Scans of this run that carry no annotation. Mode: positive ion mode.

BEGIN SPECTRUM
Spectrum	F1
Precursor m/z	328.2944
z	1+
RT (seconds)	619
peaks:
98.984  14; 105.033  17;
171.043  11; 172.048  13;
205.086  51; 206.089  73;
226.885  24; 249.091  27;
250.094  76; 310.151  100
END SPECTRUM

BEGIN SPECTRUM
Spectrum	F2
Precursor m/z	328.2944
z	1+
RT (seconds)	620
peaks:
205.103  20; 206.061  34;
228.237  12; 250.247  14;
251.011  21; 251.974  17;
253.032  32; 292.325  20;
310.184  100; 311.221  54
END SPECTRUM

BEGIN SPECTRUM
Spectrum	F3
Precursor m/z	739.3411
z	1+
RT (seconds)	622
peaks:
554.447  48; 641.664  99;
654.279  100; 655.193  41;
681.917  52; 695.097  46;
709.413  34; 720.724  42;
721.659  94; 722.336  33
END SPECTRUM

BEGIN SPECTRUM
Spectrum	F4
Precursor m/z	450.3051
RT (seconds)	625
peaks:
344.309  7; 347.153  7;
365.189  6; 388.316  8;
392.321  100; 393.367  10;
394.319  9; 406.369  7;
432.326  31; 433.335  20
END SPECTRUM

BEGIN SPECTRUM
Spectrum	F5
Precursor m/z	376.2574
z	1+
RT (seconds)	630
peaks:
291.193  19; 293.142  100;
294.269  10; 302.192  40;
316.178  11; 318.289  20;
319.190  12; 320.156  67;
358.256  78; 359.281  12
END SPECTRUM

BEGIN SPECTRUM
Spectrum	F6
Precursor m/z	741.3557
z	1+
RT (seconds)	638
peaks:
201.047  8; 323.149  6;
401.269  11; 451.165  11;
541.288  24; 607.344  7;
651.309  100; 669.291  44;
697.404  22; 723.434  25
END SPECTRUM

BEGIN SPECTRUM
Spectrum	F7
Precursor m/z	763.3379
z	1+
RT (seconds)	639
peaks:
577.588  10; 578.570  100;
665.536  14; 682.898  12;
719.259  8; 745.576  8;
746.371  7
END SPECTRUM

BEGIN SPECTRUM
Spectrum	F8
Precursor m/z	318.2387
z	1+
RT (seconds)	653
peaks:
206.154  14; 218.167  8;
256.234  100; 258.278  5;
262.124  6; 272.298  8;
283.216  6; 290.228  8;
300.217  89; 301.174  27
END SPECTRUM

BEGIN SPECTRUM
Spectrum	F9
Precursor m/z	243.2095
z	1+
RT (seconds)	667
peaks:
130.972  28; 144.995  35;
159.117  53; 161.137  34;
173.078  100; 175.186  19;
187.092  93; 201.089  45;
215.161  44; 225.047  26
END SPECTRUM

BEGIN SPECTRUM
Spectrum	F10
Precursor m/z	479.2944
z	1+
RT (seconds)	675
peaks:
367.371  31; 380.259  16;
392.358  17; 419.339  23;
420.258  18; 444.395  23;
461.260  100; 462.266  86;
463.336  22; 470.569  17
END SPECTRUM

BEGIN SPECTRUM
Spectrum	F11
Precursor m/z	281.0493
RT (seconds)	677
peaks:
123.058  5; 165.157  5;
221.161  5; 245.214  36;
246.235  23; 262.278  9;
263.225  100; 264.222  57
END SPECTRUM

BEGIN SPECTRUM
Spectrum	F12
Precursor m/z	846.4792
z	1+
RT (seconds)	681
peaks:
201.000  4; 401.223  17;
529.348  8; 601.309  14;
661.674  100; 729.376  20;
783.467  5; 801.435  69
END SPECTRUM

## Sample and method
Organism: Homo sapiens
Acquired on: LTQ Orbitrap Velos
Study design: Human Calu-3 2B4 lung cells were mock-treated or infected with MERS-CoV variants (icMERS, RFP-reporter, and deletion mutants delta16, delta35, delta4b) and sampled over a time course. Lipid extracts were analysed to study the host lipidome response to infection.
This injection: method: lipidomics, positive mode; treatment: MERS-CoV expressing RFP infection; material: Calu-3 2B4 cells; time: 7 hours
Dataset: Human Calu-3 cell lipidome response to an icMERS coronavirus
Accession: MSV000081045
